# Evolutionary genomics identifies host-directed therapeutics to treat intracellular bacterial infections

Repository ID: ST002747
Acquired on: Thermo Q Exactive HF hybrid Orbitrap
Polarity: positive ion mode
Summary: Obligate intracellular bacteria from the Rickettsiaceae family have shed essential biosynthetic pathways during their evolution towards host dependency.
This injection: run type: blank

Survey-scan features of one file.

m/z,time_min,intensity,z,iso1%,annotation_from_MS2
301.7976,5.32,1.8e6,-,-,
833.5527,5.32,1.1e6,1,59,
810.6595,5.32,6.9e5,-,-,
860.5725,5.33,1.9e6,1,51,
775.0917,5.33,7.2e5,-,-,
650.5713,5.39,7.7e5,1,44,
664.5873,5.39,6.2e5,1,44,
580.4935,5.40,8.8e5,1,40,
541.5384,5.40,4.4e5,1,23,
592.5107,5.41,1.5e6,1,37,
613.4400,5.41,5.3e5,1,39,
597.4661,5.41,1.8e6,1,40,
540.5350,5.43,1.1e6,-,-,C34H70NO3+
711.5663,5.47,3.6e6,1,43,
733.5482,5.47,1.1e6,1,46,
755.5300,5.47,5.8e5,1,45,
1215.7473,5.56,5.4e5,1,85,
1194.8180,5.57,3.4e6,1,83,
1199.7728,5.57,7.6e5,1,82,C73H108O12 [M+Na]+
522.5974,5.61,1.2e6,-,-,C36H76N+
523.6007,5.62,4.8e5,1,20,
760.5851,5.64,2.2e6,1,47,PC 34:1; C42H82NO8P [M+H]+
353.1569,5.66,5.1e5,-,-,
786.6007,5.71,7.1e5,1,49,PC 36:2; C44H84NO8P [M+H]+
562.4831,5.71,4.6e5,1,25,
563.4666,5.72,8.9e5,1,36,C35H63O5+
800.3940,5.75,7.5e5,1,41,
669.3341,5.75,7.1e5,1,38,
795.4387,5.76,1.7e6,1,42,
621.5202,5.76,8.8e5,1,37,
836.4651,5.76,7.3e5,1,45,
585.4491,5.77,1.0e6,1,41,
580.4938,5.77,5.0e5,1,40,
489.3937,5.78,6.4e5,1,44,C31H53O4+
482.4931,5.78,4.6e6,1,35,C31H64NO2+
650.5717,5.78,4.9e5,1,46,
468.4775,5.83,9.0e5,1,33,C30H62NO2+
582.5939,5.95,1.4e6,1,42,
537.5352,5.96,3.2e7,1,36,
638.6555,5.96,1.2e7,1,44,
624.6400,5.96,1.2e7,1,41,
559.5171,5.96,1.1e7,1,37,
595.5883,5.96,4.6e6,1,33,
610.6244,5.96,1.6e6,1,44,
581.5724,5.96,6.1e5,-,-,
1096.0451,5.96,5.0e5,1,73,
568.5775,5.98,8.6e5,1,45,
282.2783,5.98,9.2e5,-,-,
353.1568,5.98,6.6e5,-,-,
397.1831,5.98,6.0e5,-,-,
596.6113,5.99,5.0e5,-,-,
1221.9628,6.00,1.8e6,1,67,
526.4314,6.00,5.5e5,-,-,C27H60NO8+
1199.9812,6.01,1.1e6,1,94,
727.4653,6.01,1.1e6,-,-,
685.4350,6.01,3.0e7,1,49,
301.7965,6.01,2.6e6,-,-,
1383.9513,6.01,1.7e6,-,-,
736.5424,6.02,2.2e7,1,55,
708.5129,6.02,1.7e7,1,48,
701.4087,6.02,2.8e6,1,42,
723.5313,6.02,2.5e6,-,-,
792.6043,6.02,1.2e6,-,-,
793.6087,6.02,9.9e5,-,-,
746.6049,6.02,9.1e5,-,-,
750.5581,6.03,2.8e8,1,51,
1413.0034,6.03,2.1e7,1,102,
721.5063,6.03,1.9e7,1,45,
778.5890,6.03,1.6e7,1,58,
780.5642,6.03,4.6e6,1,41,
1398.9880,6.03,2.9e6,-,-,
726.4614,6.03,2.5e6,-,-,
607.3909,6.03,1.3e6,-,-,
251.0463,6.03,1.1e6,-,-,
681.5185,6.03,1.1e6,-,-,
764.5736,6.04,3.1e8,1,54,
663.4532,6.04,1.6e8,1,47,
680.4798,6.04,1.6e8,1,46,
1342.9259,6.04,3.8e7,1,96,
1347.8810,6.04,1.9e7,1,83,
694.4953,6.04,1.4e7,1,44,
707.4906,6.04,7.0e6,-,-,
327.0777,6.04,6.0e6,1,19,
1370.9544,6.04,5.5e6,1,86,
1356.9413,6.04,4.8e6,1,83,
784.5267,6.04,2.9e6,-,-,
1384.9629,6.04,2.5e6,1,77,
1325.8994,6.04,2.3e6,1,91,
439.2027,6.04,1.7e6,-,-,
1369.9379,6.04,1.2e6,-,-,
750.9311,6.04,1.0e6,-,-,
764.9556,6.04,9.5e5,-,-,
1427.0192,6.04,1.6e7,1,88,
383.1401,6.04,2.9e6,-,-,
710.5179,6.04,2.4e6,-,-,
1363.8562,6.04,1.6e6,1,96,
770.4134,6.04,7.8e5,-,-,
1399.9899,6.05,3.2e6,1,58,
794.5842,6.05,2.0e6,-,-,
795.5871,6.06,1.6e6,-,-,
301.7907,6.06,5.6e6,-,-,
737.5082,6.06,6.1e5,-,-,
785.5309,6.07,1.3e6,-,-,
349.2045,6.07,4.9e5,-,-,
560.5206,6.08,5.0e5,-,-,
595.5882,6.14,5.8e5,1,36,
568.5659,6.20,9.8e5,-,-,
353.1569,6.25,6.6e5,-,-,
550.6286,6.26,5.8e6,1,41,
864.4960,6.42,4.3e5,-,-,
778.5894,6.43,6.8e5,1,53,
823.4698,6.44,1.3e6,1,44,
702.3207,6.44,1.0e6,1,34,
828.4254,6.44,6.1e5,1,43,
718.2945,6.44,5.0e5,-,-,
1381.6529,6.44,4.9e5,1,65,
697.3654,6.45,9.0e5,1,32,
510.5246,6.51,3.0e6,1,36,C33H68NO2+
496.5088,6.54,5.9e5,1,33,
563.4436,6.56,6.4e5,-,-,
610.6253,6.67,1.5e6,1,41,
565.5663,6.68,3.6e7,1,41,
587.5482,6.68,1.1e7,1,40,
610.5395,6.68,3.6e6,1,42,
638.6554,6.68,2.4e6,1,44,
605.5842,6.68,9.5e5,1,38,
666.6867,6.69,1.5e7,1,49,
652.6711,6.69,1.3e7,1,48,
623.6195,6.69,4.3e6,1,32,
1152.1068,6.69,5.8e5,1,78,
609.6039,6.69,5.1e5,-,-,
596.6095,6.69,8.4e5,1,46,
397.1831,6.82,4.5e5,-,-,
353.1568,6.84,6.6e5,-,-,
736.6444,6.91,1.8e6,1,52,
489.3935,6.91,1.0e6,1,49,
666.5661,6.91,9.9e5,1,50,
750.6597,6.91,9.5e5,1,54,
1083.9280,6.91,4.4e5,1,86,
588.4986,6.92,5.6e5,-,-,
1078.9726,6.92,5.2e5,1,73,
548.5034,6.93,1.2e8,1,38,
475.4142,6.93,1.2e7,1,35,
553.4585,6.93,1.2e7,1,37,
569.4325,6.93,8.3e6,1,36,
419.3515,6.93,5.3e6,1,27,C27H47O3+
589.5298,6.93,4.6e6,1,38,C37H69N2O3+
531.4768,6.93,2.4e6,1,41,
632.5971,6.93,1.4e6,1,49,
575.5140,6.93,1.2e6,1,26,
562.5187,6.93,7.5e5,1,33,
618.5818,6.93,6.2e5,1,47,C38H77NNaO3+
301.7927,6.93,5.7e5,-,-,
577.5383,6.93,5.7e5,-,-,
593.4535,6.93,4.9e5,-,-,
604.5655,6.93,4.4e5,1,43,
576.5378,6.94,6.3e5,-,-,
596.5967,6.96,8.9e5,1,44,
397.1831,7.02,4.5e5,-,-,
353.1568,7.04,6.3e5,-,-,
666.5666,7.08,9.4e5,1,44,
851.5012,7.10,6.5e5,1,41,
725.3968,7.13,7.1e5,1,39,
730.3521,7.14,1.5e6,1,34,
1437.7149,7.14,8.2e5,1,80,
746.3260,7.14,6.5e5,1,35,
778.5895,7.14,5.0e5,1,58,
538.5563,7.24,1.5e6,-,-,
539.5596,7.25,6.2e5,-,-,
473.3989,7.35,1.4e6,1,32,
750.6601,7.35,8.3e5,1,47,
694.5991,7.35,5.0e5,1,51,
666.5667,7.36,7.5e6,1,46,
671.5220,7.36,3.6e6,1,48,
707.5930,7.36,8.6e5,1,45,
545.4563,7.36,5.4e5,-,-,C35H61O4+
529.4616,7.36,5.7e6,1,40,
680.5825,7.36,6.8e5,1,39,
593.5980,7.37,7.6e6,1,45,
680.7026,7.37,3.0e6,1,49,
651.6512,7.37,8.5e5,-,-,
694.7183,7.38,3.2e6,1,53,
615.5799,7.38,2.4e6,1,41,
353.1568,7.58,7.0e5,-,-,
397.1831,7.68,5.1e5,-,-,
647.4585,7.74,7.9e5,1,41,
758.3835,7.81,1.8e6,1,39,
1493.7777,7.81,1.1e6,1,73,
774.3572,7.81,8.7e5,1,39,
753.4280,7.81,6.0e5,1,33,
566.5880,7.95,6.0e5,-,-,
721.5068,8.01,7.6e5,-,-,
353.1569,8.24,7.1e5,-,-,
781.4593,8.43,5.6e5,1,37,
1549.8403,8.44,9.3e5,1,75,
802.3886,8.44,7.8e5,1,35,
786.4145,8.44,1.5e6,1,40,
699.5954,8.53,2.0e6,1,48,
800.7158,8.53,1.3e6,1,53,
721.5773,8.53,9.8e5,1,48,
786.7001,8.54,1.1e6,1,56,
353.1569,8.85,8.1e5,1,19,
814.4458,9.03,8.8e5,1,41,
830.4197,9.03,5.7e5,1,41,
721.5068,9.17,7.7e5,-,-,
696.6278,9.45,1.7e6,1,52,
732.6990,9.45,9.7e5,1,45,
775.7665,9.45,8.8e5,1,59,
691.6726,9.46,1.9e6,1,52,
369.3513,9.46,1.3e6,1,32,
761.7509,9.46,8.4e5,1,60,
842.4770,9.58,4.6e5,1,38,
723.6624,9.62,1.5e6,1,53,
728.6178,9.64,1.2e6,1,52,
691.6727,9.67,9.2e5,1,49,
301.7923,10.51,5.9e5,-,-,
829.7979,10.53,6.2e7,1,56,
834.7529,10.53,1.8e7,1,60,
913.8916,10.53,1.3e7,1,61,
899.8761,10.53,9.5e6,1,61,
828.7919,10.53,3.7e6,-,-,
885.8605,10.53,3.2e6,1,62,
870.8244,10.53,2.6e6,1,80,
857.8295,10.53,2.5e6,1,51,
850.7272,10.53,2.2e6,1,60,
843.8131,10.53,2.0e6,1,50,
570.5464,10.53,1.3e6,1,48,
912.8855,10.53,9.9e5,-,-,
919.7308,10.53,9.6e5,1,56,
856.8097,10.53,7.6e5,-,-,
933.8443,10.53,7.4e5,1,78,
1021.8746,10.53,6.4e5,1,65,
523.4716,10.53,6.3e5,1,32,C33H64O5 [M+H-H2O]+
459.3538,10.53,5.8e5,1,30,
833.7465,10.53,1.2e6,-,-,
898.8705,10.53,6.3e5,-,-,
301.7973,10.53,5.7e5,-,-,
796.7389,10.54,5.1e5,1,54,
424.3631,10.56,9.0e5,-,-,C22H50NO6+
822.7546,10.57,8.2e5,1,64,TG 48:1; C51H96O6 [M+NH4]+
853.7257,10.57,6.1e5,1,55,
848.7699,10.59,1.2e6,1,63,TG 50:2; C53H98O6 [M+NH4]+
874.7857,10.64,9.2e5,1,62,
721.5067,10.69,6.2e5,-,-,
353.1568,10.72,8.5e5,-,-,
397.1832,10.82,7.2e5,-,-,
438.3788,10.96,7.7e5,-,-,C23H52NO6+
391.2839,10.97,1.3e6,-,-,
538.5387,10.97,5.7e5,1,20,
315.2528,10.97,4.8e5,-,-,
948.8863,10.97,4.8e5,-,-,
850.7853,10.97,5.5e6,1,57,
663.4533,10.97,2.8e6,1,50,
960.8947,10.97,1.8e6,1,73,
824.7696,10.97,1.7e6,1,58,
855.7404,10.97,1.2e6,-,-,
934.8783,10.97,8.2e5,1,73,
304.1752,10.97,7.1e5,-,-,
301.7894,10.97,6.1e5,-,-,
371.3577,10.98,1.3e6,-,-,
1337.3474,10.98,1.1e6,-,-,
249.2535,10.98,9.9e5,-,-,
920.8640,10.98,7.5e5,1,67,C58H114NO6+
881.7563,10.99,2.9e6,1,71,
946.8791,10.99,1.7e6,1,68,
972.8950,10.99,5.0e5,1,81,
876.8010,11.00,1.5e7,1,64,TG 52:2; C55H102O6 [M+NH4]+
902.8166,11.00,3.9e6,1,69,TG 54:3; C57H104O6 [M+NH4]+
680.4799,11.00,2.4e6,1,53,
907.7722,11.00,7.3e5,1,68,
856.7440,11.00,7.2e5,1,24,
386.3777,11.00,5.9e5,1,35,
932.8633,11.00,4.5e5,1,65,
369.3513,11.00,3.5e7,1,30,C27H45+
1333.3215,11.00,2.8e7,1,93,
1338.2757,11.00,7.0e6,1,91,
675.6776,11.00,6.9e6,1,50,
1332.3155,11.00,3.6e6,-,-,
1316.2953,11.00,9.5e5,1,98,
548.5035,11.01,4.6e6,1,39,
680.6327,11.01,1.4e6,1,43,
1026.9949,11.01,1.1e6,1,82,
1337.2586,11.01,6.8e5,-,-,
419.3153,11.01,6.3e5,-,-,
674.6715,11.01,5.2e5,-,-,
338.3415,11.01,4.6e5,1,35,
235.2379,11.02,1.0e6,-,-,
348.2014,11.03,2.3e6,-,-,
685.4353,11.23,5.3e5,-,-,
878.8163,11.34,1.7e6,-,-,TG 52:1; C55H104O6 [M+NH4]+
852.8006,11.36,5.1e5,-,-,
962.9101,11.36,4.8e5,1,67,
904.8323,11.36,1.4e6,1,67,TG 54:2; C57H106O6 [M+NH4]+
883.7716,11.36,6.9e5,1,71,
909.7876,11.36,5.5e5,1,67,
879.8200,11.37,1.0e6,-,-,
353.1568,11.53,8.4e5,-,-,
721.5066,11.56,4.7e5,-,-,
967.8996,11.60,5.7e5,1,66,
906.8479,11.72,5.3e5,1,71,
908.8633,11.96,4.3e5,1,59,
232.0919,11.97,4.7e5,-,-,
653.6747,12.11,4.8e5,-,-,
666.6869,12.15,1.1e6,-,-,
624.6406,12.15,1.1e6,-,-,
850.7851,12.16,5.0e5,-,-,
876.8012,12.19,1.4e6,1,64,TG 52:2; C55H102O6 [M+NH4]+
960.8947,12.20,5.3e5,-,-,
878.8145,12.20,7.3e5,1,53,
904.8316,12.20,5.2e5,-,-,C57H110NO6+
496.4206,12.22,4.9e5,-,-,C26H58NO7+
638.6557,12.22,1.3e6,1,47,
652.6714,12.22,1.0e6,-,-,
625.6437,12.24,4.8e5,-,-,
520.4361,12.24,5.2e5,-,-,C32H58NO4+
437.2574,12.26,4.3e5,1,24,
475.4143,12.29,6.0e5,-,-,
548.5037,12.30,5.2e6,-,-,
549.5071,12.32,2.1e6,1,21,
492.4047,12.32,9.7e5,-,-,C30H54NO4+
419.3153,12.34,7.2e5,1,33,C26H43O4+
468.3894,12.34,5.1e5,-,-,
329.2465,12.34,4.9e5,-,-,
230.1750,12.35,8.4e5,-,-,
341.2432,12.35,5.5e5,-,-,C18H33N2O4+
482.4050,12.35,8.1e5,-,-,C25H56NO7+
225.2091,12.37,8.0e5,1,13,
462.3059,12.39,7.3e5,-,-,
667.6903,12.40,5.4e5,-,-,
506.4204,12.42,6.8e5,-,-,
501.4085,12.42,5.3e5,-,-,
488.4068,12.42,5.2e5,-,-,
338.3414,12.42,7.7e5,-,-,C22H44NO+
570.4575,12.42,5.8e5,-,-,C29H64NO9+
239.2247,12.43,8.1e5,-,-,
478.3890,12.45,1.2e6,-,-,C29H52NO4+
459.3538,12.46,7.5e5,1,31,
418.2797,12.48,9.2e5,-,-,
400.2972,12.48,7.1e5,-,-,
331.0018,12.54,5.8e5,-,-,
515.4242,12.57,4.8e5,-,-,
436.2540,12.59,1.8e6,-,-,
512.4158,12.59,4.9e5,-,-,C26H58NO8+
327.0078,12.61,1.8e6,-,-,C9H19Cl3O4P+
393.2310,12.62,6.0e5,-,-,
526.4313,12.62,7.6e5,-,-,C27H60NO8+
414.3128,12.63,6.0e5,-,-,
480.2801,12.65,6.9e5,-,-,
329.0048,12.65,1.7e6,-,-,
392.2276,12.67,2.7e6,-,-,C18H34NO8+
228.1049,12.70,1.8e6,-,-,
313.1431,12.72,9.2e5,-,-,C19H20O4 [M+H]+
224.1757,12.72,6.8e5,1,14,C12H22N3O+
235.2379,12.72,9.2e5,1,14,
249.2535,12.72,8.4e5,-,-,
413.2663,12.72,4.3e5,-,-,
353.1568,12.73,1.5e6,1,17,
368.4249,12.73,1.3e6,1,27,
397.1831,12.73,1.1e6,1,22,
331.2090,12.73,1.0e6,1,17,
335.1251,12.73,6.6e5,1,27,
261.1307,12.73,6.1e5,-,-,
243.9415,12.73,5.4e5,-,-,
388.2540,12.73,4.5e5,-,-,
273.1671,12.74,8.2e5,1,12,
569.4330,12.74,6.2e5,1,32,
351.0992,12.74,6.2e5,1,19,
425.2871,12.74,6.1e5,1,25,
317.1932,12.74,5.3e5,-,-,
447.9038,12.74,5.1e5,-,-,
285.1306,12.74,4.6e5,-,-,
226.9515,12.75,1.2e6,-,-,
430.9138,12.75,7.7e5,-,-,
362.9262,12.75,5.3e5,-,-,
245.2700,12.75,1.3e6,1,12,C13H33N4+
242.1206,12.75,9.7e5,-,-,
300.1443,12.75,9.5e5,1,13,C14H22NO6+
